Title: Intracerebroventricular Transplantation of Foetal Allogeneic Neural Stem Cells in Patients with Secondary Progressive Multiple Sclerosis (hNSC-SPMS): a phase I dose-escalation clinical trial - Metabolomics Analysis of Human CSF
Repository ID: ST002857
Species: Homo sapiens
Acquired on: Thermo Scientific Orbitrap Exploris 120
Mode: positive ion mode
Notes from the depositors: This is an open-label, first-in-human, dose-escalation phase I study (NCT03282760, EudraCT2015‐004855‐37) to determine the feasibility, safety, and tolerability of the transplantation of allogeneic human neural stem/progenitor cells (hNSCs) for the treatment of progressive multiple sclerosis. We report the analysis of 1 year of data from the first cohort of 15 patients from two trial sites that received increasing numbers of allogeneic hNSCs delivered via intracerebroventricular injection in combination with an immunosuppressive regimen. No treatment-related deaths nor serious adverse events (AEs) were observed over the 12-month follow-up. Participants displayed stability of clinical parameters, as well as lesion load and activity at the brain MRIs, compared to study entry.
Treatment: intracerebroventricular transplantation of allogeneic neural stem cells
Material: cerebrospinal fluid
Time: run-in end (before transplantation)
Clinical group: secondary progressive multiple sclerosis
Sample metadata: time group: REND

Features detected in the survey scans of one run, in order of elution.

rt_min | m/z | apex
1.79 | 157.0859 | 6.9e4
1.79 | 141.9950 | 6.5e4
1.79 | 174.0292 | 6.1e4
1.79 | 153.0910 | 4.9e4
1.79 | 169.1223 | 4.7e4
1.79 | 195.1128 | 4.5e5
1.79 | 192.9762 | 2.3e5
1.79 | 295.1290 | 2.1e5
1.79 | 319.1363 | 1.3e5
1.79 | 112.9670 | 8.6e4
1.79 | 702.2140 | 8.1e4
1.79 | 115.0755 | 6.7e4
1.79 | 143.0703 | 6.4e4
1.79 | 150.0142 | 5.0e4
1.79 | 170.1175 | 4.9e4
1.79 | 298.2458 | 4.8e4
1.79 | 80.0495 | 4.7e4
1.80 | 158.0964 | 3.1e5
1.80 | 158.1175 | 2.5e5
1.80 | 112.5197 | 1.1e5
1.80 | 98.0162 | 7.4e4
1.80 | 560.1319 | 6.5e4
1.80 | 127.0755 | 6.1e4
1.80 | 561.1290 | 5.5e4
1.80 | 327.2014 | 8.0e5
1.80 | 246.1700 | 7.4e5
1.80 | 183.0991 | 4.1e5
1.80 | 201.1097 | 1.3e5
1.80 | 150.1277 | 1.2e5
1.80 | 143.1067 | 1.1e5
1.80 | 157.0836 | 3.4e5
1.80 | 225.1096 | 1.9e5
1.80 | 187.0965 | 6.4e4
1.81 | 199.0940 | 2.0e5
1.81 | 215.0889 | 1.9e5
1.81 | 955.3349 | 7.8e5
1.81 | 891.7803 | 7.8e5
1.81 | 245.0996 | 7.2e5
1.81 | 955.2636 | 6.9e5
1.81 | 835.9193 | 6.6e5
1.81 | 834.8577 | 6.2e5
1.81 | 953.9788 | 5.9e5
1.81 | 786.7482 | 5.5e5
1.81 | 891.8472 | 5.4e5
1.81 | 836.1077 | 5.3e5
1.81 | 955.4787 | 5.2e5
1.81 | 955.0476 | 5.1e5
1.81 | 835.0445 | 4.9e5
1.81 | 891.3801 | 4.6e5
1.81 | 954.1937 | 4.5e5
1.81 | 835.9820 | 4.3e5
1.81 | 890.6480 | 4.2e5
1.81 | 834.9827 | 4.0e5
1.81 | 954.1227 | 3.9e5
1.81 | 836.2323 | 3.9e5
1.81 | 953.8364 | 3.9e5
1.81 | 786.9246 | 3.8e5
1.81 | 835.6695 | 3.5e5
1.81 | 890.2470 | 2.9e5
1.81 | 785.9836 | 2.6e5
1.81 | 891.9140 | 2.4e5
1.81 | 743.2079 | 2.1e5
1.81 | 255.1566 | 9.8e4
1.82 | 253.1646 | 5.4e5
1.82 | 890.4472 | 4.6e5
1.82 | 955.6229 | 2.5e5
1.82 | 835.6062 | 1.7e5
1.82 | 68.9935 | 4.9e5
1.83 | 737.7322 | 3.8e5
1.83 | 259.1151 | 2.9e5
1.83 | 737.3983 | 1.5e5
1.83 | 227.1252 | 1.3e5
1.83 | 829.8228 | 4.5e5
1.83 | 737.6203 | 3.5e5
1.83 | 829.9482 | 2.6e5
1.83 | 829.6978 | 2.6e5
1.83 | 794.3724 | 2.0e5
1.83 | 459.2567 | 1.9e5
1.83 | 688.5006 | 1.5e5
1.83 | 688.5491 | 1.4e5
1.83 | 169.0858 | 1.2e5
1.84 | 211.1304 | 3.7e5
1.84 | 189.1485 | 2.1e5
1.84 | 141.0911 | 1.8e5
1.84 | 303.1415 | 1.6e5
1.84 | 330.1629 | 1.6e5
1.84 | 756.3530 | 1.5e5
1.84 | 253.1409 | 1.2e5
1.84 | 757.2024 | 1.1e5
1.84 | 190.9793 | 4.2e5
1.84 | 171.1379 | 3.0e5
1.84 | 829.5716 | 2.5e5
1.84 | 663.9586 | 1.6e5
1.84 | 223.0939 | 1.3e5
1.84 | 112.5193 | 1.0e5
1.84 | 185.0805 | 8.8e4
1.84 | 245.1360 | 7.6e5
1.84 | 170.0964 | 2.0e5
1.84 | 107.0199 | 1.9e5
1.84 | 737.9552 | 1.2e5
1.85 | 180.0655 | 6.9e5
1.85 | 363.2378 | 3.7e5
1.85 | 183.9880 | 2.1e5
1.85 | 385.2198 | 2.1e5
1.85 | 757.2531 | 1.9e5
1.85 | 841.3919 | 1.3e5
1.85 | 283.1879 | 1.2e5
1.85 | 255.1566 | 1.1e5
1.85 | 658.6992 | 1.0e5
1.85 | 116.5243 | 9.7e4
1.85 | 213.1418 | 6.2e5
1.85 | 259.1515 | 4.5e5
1.85 | 252.1570 | 2.0e5
1.85 | 794.4195 | 1.3e5
1.85 | 267.1202 | 1.3e5
1.85 | 117.9597 | 1.2e5
1.86 | 329.1596 | 8.2e5
1.86 | 103.5078 | 2.0e5
1.86 | 446.1197 | 2.0e5
1.86 | 485.1129 | 1.9e5
1.86 | 114.9643 | 1.8e5
1.86 | 688.3673 | 1.2e5
1.86 | 355.0700 | 1.2e5
1.86 | 101.5089 | 1.2e5
1.86 | 157.0859 | 1.0e5
1.86 | 147.0309 | 9.8e4
1.86 | 282.2792 | 9.4e4
1.86 | 365.1936 | 8.5e4
1.86 | 98.0137 | 5.5e5
1.86 | 111.9685 | 3.2e5
1.86 | 115.9643 | 2.9e5
1.86 | 156.9906 | 2.5e5
1.86 | 237.1096 | 9.6e4
1.86 | 318.8867 | 9.4e4
1.86 | 154.9669 | 8.0e4
1.87 | 90.5070 | 4.6e5
1.87 | 102.0341 | 4.0e5
1.87 | 94.0452 | 2.7e5
1.87 | 764.0897 | 1.5e5
1.87 | 859.8518 | 1.5e5
1.87 | 169.0859 | 1.3e5
1.87 | 966.4984 | 1.1e5
1.87 | 131.9299 | 1.0e5
1.87 | 143.0340 | 9.0e4
1.87 | 959.3842 | 8.8e4
1.87 | 257.1680 | 2.5e5
1.87 | 123.0806 | 1.9e5
1.87 | 119.5231 | 1.6e5
1.87 | 209.1149 | 1.4e5
1.87 | 100.0141 | 8.6e4
1.88 | 959.4400 | 2.2e5
1.88 | 862.6013 | 1.8e5
1.88 | 764.3128 | 1.4e5
1.88 | 112.5193 | 1.3e5
1.88 | 865.7258 | 1.1e5
1.88 | 766.8679 | 9.8e4
1.88 | 221.0784 | 8.7e4
1.88 | 213.0758 | 8.5e4
1.88 | 158.0811 | 6.9e4
1.88 | 149.1172 | 4.9e5
1.88 | 287.8889 | 2.2e5
1.88 | 966.5550 | 1.3e5
1.88 | 236.1257 | 1.2e5
1.88 | 763.8666 | 1.0e5
1.88 | 175.0899 | 9.2e4
1.88 | 201.1121 | 8.3e4
1.89 | 110.5205 | 6.7e5
1.89 | 212.1257 | 4.9e5
1.89 | 143.0485 | 3.9e5
1.89 | 111.5193 | 2.6e5
1.89 | 195.9934 | 2.5e5
1.89 | 862.8514 | 1.8e5
1.89 | 267.0428 | 1.7e5
1.89 | 862.4763 | 1.7e5
1.89 | 197.1284 | 1.7e5
1.89 | 94.5024 | 1.3e5
1.89 | 837.7140 | 1.2e5
1.89 | 117.5301 | 1.1e5
1.89 | 537.1499 | 6.8e4
1.89 | 154.5565 | 7.3e5
1.89 | 239.0890 | 5.9e5
1.89 | 272.0580 | 5.8e5
1.89 | 217.1911 | 5.4e5
1.89 | 152.9949 | 3.4e5
1.89 | 210.0891 | 3.2e5
1.89 | 287.1465 | 2.4e5
1.89 | 859.6010 | 1.6e5
1.89 | 137.0962 | 1.5e5
1.89 | 90.0054 | 1.5e5
1.89 | 195.1126 | 1.2e5
1.89 | 178.9907 | 1.0e5
1.89 | 95.5018 | 1.0e5
1.89 | 188.0004 | 9.8e4
1.89 | 281.1723 | 9.8e4
1.89 | 237.2213 | 9.5e4
1.89 | 239.2370 | 8.7e4
1.89 | 119.5281 | 8.7e4
1.89 | 279.2319 | 7.2e4
1.89 | 215.1255 | 3.4e5
1.89 | 862.7274 | 1.7e5
1.89 | 119.0295 | 1.5e5
1.89 | 167.9986 | 1.4e5
1.89 | 265.1047 | 1.3e5
1.89 | 767.3146 | 1.3e5
1.89 | 863.1029 | 9.7e4
1.89 | 213.1119 | 8.4e4
1.89 | 966.3868 | 7.8e4
1.89 | 98.0162 | 7.6e4
1.89 | 102.0916 | 7.0e4
1.89 | 217.1798 | 6.8e4
1.89 | 90.0551 | 6.4e4
1.89 | 130.0500 | 6.2e4
1.90 | 90.0071 | 2.8e5
1.90 | 328.9155 | 1.3e5
1.90 | 158.9861 | 1.2e5
1.90 | 769.5348 | 1.1e5
1.90 | 107.5175 | 1.1e5
1.90 | 91.0060 | 9.5e4
1.90 | 141.9834 | 8.4e4
1.90 | 259.1541 | 8.1e4
1.90 | 183.0215 | 7.7e4
1.90 | 249.5929 | 6.7e4
1.90 | 741.1962 | 6.2e4
1.90 | 99.0125 | 5.7e5
1.90 | 559.1317 | 2.9e5
1.90 | 93.5040 | 2.1e5
1.90 | 193.0837 | 1.8e5
1.90 | 112.9670 | 1.3e5
1.90 | 859.4750 | 1.2e5
1.90 | 153.0910 | 1.2e5
1.90 | 225.1101 | 1.1e5
1.90 | 188.1280 | 9.2e4
1.90 | 108.5178 | 8.0e4
1.90 | 285.1309 | 7.4e4
1.90 | 311.1466 | 7.2e4
1.90 | 115.0391 | 7.1e4
1.90 | 241.1799 | 6.5e4
1.91 | 208.1308 | 7.3e5
1.91 | 271.1516 | 5.8e5
1.91 | 186.1488 | 3.4e5
1.91 | 102.5094 | 3.0e5
1.91 | 137.1325 | 2.3e5
1.91 | 171.1015 | 1.3e5
1.91 | 116.0152 | 1.3e5
1.91 | 235.0941 | 1.0e5
1.91 | 153.1274 | 9.9e4
1.91 | 859.3503 | 8.8e4
1.91 | 285.2425 | 7.5e4
1.91 | 287.9802 | 7.2e4
1.91 | 311.2210 | 5.8e4
1.91 | 206.1151 | 4.6e5
1.91 | 554.1762 | 3.3e5
1.91 | 184.1332 | 2.4e5
1.91 | 175.0342 | 2.0e5
1.91 | 256.2635 | 1.9e5
1.91 | 272.2301 | 1.1e5
1.91 | 667.1769 | 1.1e5
1.91 | 445.2774 | 1.0e5
1.91 | 362.2256 | 9.0e4
1.91 | 325.1626 | 7.7e4
1.91 | 146.0812 | 7.7e4
1.91 | 595.1559 | 7.1e4
1.91 | 253.1047 | 6.8e4
1.91 | 309.1310 | 6.4e4
1.91 | 295.1519 | 5.1e4
1.92 | 88.5092 | 7.9e5
1.92 | 628.1953 | 4.5e5
1.92 | 111.5220 | 3.8e5
1.92 | 441.2461 | 3.1e5
1.92 | 198.1489 | 2.9e5
1.92 | 216.1595 | 1.6e5
1.92 | 163.0390 | 1.2e5
1.92 | 227.1279 | 1.1e5
1.92 | 213.1485 | 8.8e4
1.92 | 456.1683 | 7.1e4
1.92 | 135.1169 | 6.4e4
1.92 | 181.0859 | 6.0e4
1.92 | 441.1886 | 4.9e4
1.92 | 89.0084 | 3.1e5
1.92 | 113.0169 | 2.7e5
1.92 | 269.1358 | 2.6e5
1.92 | 314.2327 | 1.8e5
1.92 | 109.5243 | 1.5e5
1.92 | 702.2142 | 1.2e5
1.92 | 115.0157 | 1.2e5
1.92 | 265.1409 | 1.1e5
1.92 | 327.2165 | 9.0e4
1.92 | 539.1459 | 8.0e4
1.92 | 309.1674 | 7.9e4
1.92 | 337.1624 | 7.3e4
1.92 | 192.1747 | 6.8e4
1.92 | 154.9670 | 6.7e4
1.92 | 339.1416 | 6.0e4
1.92 | 449.2940 | 5.3e4
1.93 | 585.2711 | 4.1e5
1.93 | 250.1413 | 2.2e5
1.93 | 228.1594 | 1.5e5
1.93 | 197.0000 | 1.2e5
1.93 | 227.1642 | 1.0e5
1.93 | 291.1957 | 9.7e4
1.93 | 128.1071 | 8.6e4
1.93 | 209.1536 | 8.0e4
1.93 | 277.1046 | 8.0e4
1.93 | 125.0962 | 6.2e4
1.93 | 353.1575 | 6.0e4
1.93 | 225.0605 | 5.6e4
1.93 | 165.9909 | 5.5e4
1.93 | 213.9829 | 5.2e4
1.93 | 130.5334 | 5.7e5
1.93 | 169.5032 | 4.6e5
1.93 | 267.1566 | 3.0e5
1.93 | 153.0546 | 3.0e5
1.93 | 367.2092 | 2.3e5
1.93 | 405.2386 | 1.9e5
1.93 | 132.5313 | 1.4e5
1.93 | 127.1119 | 1.3e5
1.93 | 225.0429 | 9.1e4
1.93 | 145.1223 | 8.7e4
1.93 | 196.0168 | 7.2e4
1.93 | 174.0292 | 7.0e4
1.93 | 344.2149 | 7.0e4
1.93 | 324.9942 | 5.7e4
1.93 | 152.0706 | 5.4e4
1.93 | 90.0085 | 7.2e5
1.93 | 345.2273 | 2.9e5
1.93 | 139.9880 | 2.1e5
1.93 | 200.0004 | 1.1e5
1.93 | 153.9933 | 9.9e4
1.93 | 142.9620 | 8.0e4
1.93 | 140.9958 | 6.9e4
1.93 | 166.0863 | 6.9e4
1.93 | 784.1864 | 6.0e4
1.93 | 480.1574 | 5.1e4
1.94 | 177.0398 | 5.5e5
1.94 | 168.0550 | 5.1e5
1.94 | 223.9884 | 4.4e5
1.94 | 180.9898 | 4.3e5
1.94 | 150.0444 | 4.2e5
1.94 | 633.1506 | 3.7e5
1.94 | 110.5188 | 3.5e5
1.94 | 169.0347 | 2.7e5
1.94 | 302.0200 | 2.5e5
1.94 | 191.0709 | 2.4e5
1.94 | 199.1693 | 2.3e5
1.94 | 781.1884 | 2.3e5
1.94 | 186.9810 | 2.2e5
1.94 | 130.5217 | 2.1e5
1.94 | 181.9882 | 2.0e5
1.94 | 112.5198 | 1.7e5
1.94 | 169.1223 | 1.6e5
1.94 | 138.9954 | 1.6e5
1.94 | 201.9909 | 1.5e5
1.94 | 207.0868 | 1.4e5
1.94 | 151.0241 | 1.4e5
1.94 | 269.1387 | 1.3e5
1.94 | 207.0175 | 1.2e5
1.94 | 187.1328 | 1.2e5
1.94 | 200.9957 | 1.1e5
1.94 | 140.9618 | 9.7e4
1.94 | 708.1705 | 6.8e4
1.94 | 636.1483 | 5.1e4
1.94 | 109.5218 | 6.0e5
1.94 | 279.1202 | 2.6e5
1.94 | 119.0138 | 2.5e5
1.94 | 274.1649 | 1.5e5
1.94 | 192.0507 | 1.4e5
1.94 | 155.9907 | 1.4e5
1.94 | 165.0910 | 8.9e4
1.94 | 207.5022 | 8.7e4
1.94 | 264.1570 | 7.5e4
1.94 | 160.0968 | 7.4e4
1.94 | 151.1118 | 7.0e4
1.94 | 520.3402 | 6.9e4
1.94 | 76.0393 | 6.3e4
1.94 | 127.0755 | 5.4e4
1.94 | 159.1128 | 5.2e4
1.95 | 309.2272 | 5.8e5
1.95 | 266.1726 | 3.0e5
1.95 | 244.1908 | 1.5e5
1.95 | 202.1438 | 9.7e4
1.95 | 225.1486 | 8.6e4
1.95 | 406.2742 | 8.0e4
1.95 | 157.0132 | 5.7e4
1.95 | 243.1955 | 5.6e4
1.95 | 420.2665 | 5.3e4
1.95 | 169.9773 | 5.0e4
1.95 | 132.0352 | 4.7e4
1.95 | 207.0991 | 3.2e5
1.95 | 349.2585 | 1.9e5
1.95 | 630.1921 | 1.9e5
1.95 | 520.1391 | 1.5e5
1.95 | 251.1252 | 1.3e5
1.95 | 313.2373 | 9.7e4
1.95 | 89.0598 | 8.4e4
1.95 | 262.1412 | 8.0e4
1.95 | 247.2268 | 7.5e4
1.96 | 107.0705 | 2.5e5
1.96 | 150.0563 | 1.5e5
1.96 | 142.1227 | 5.9e4
1.96 | 198.1488 | 4.5e5
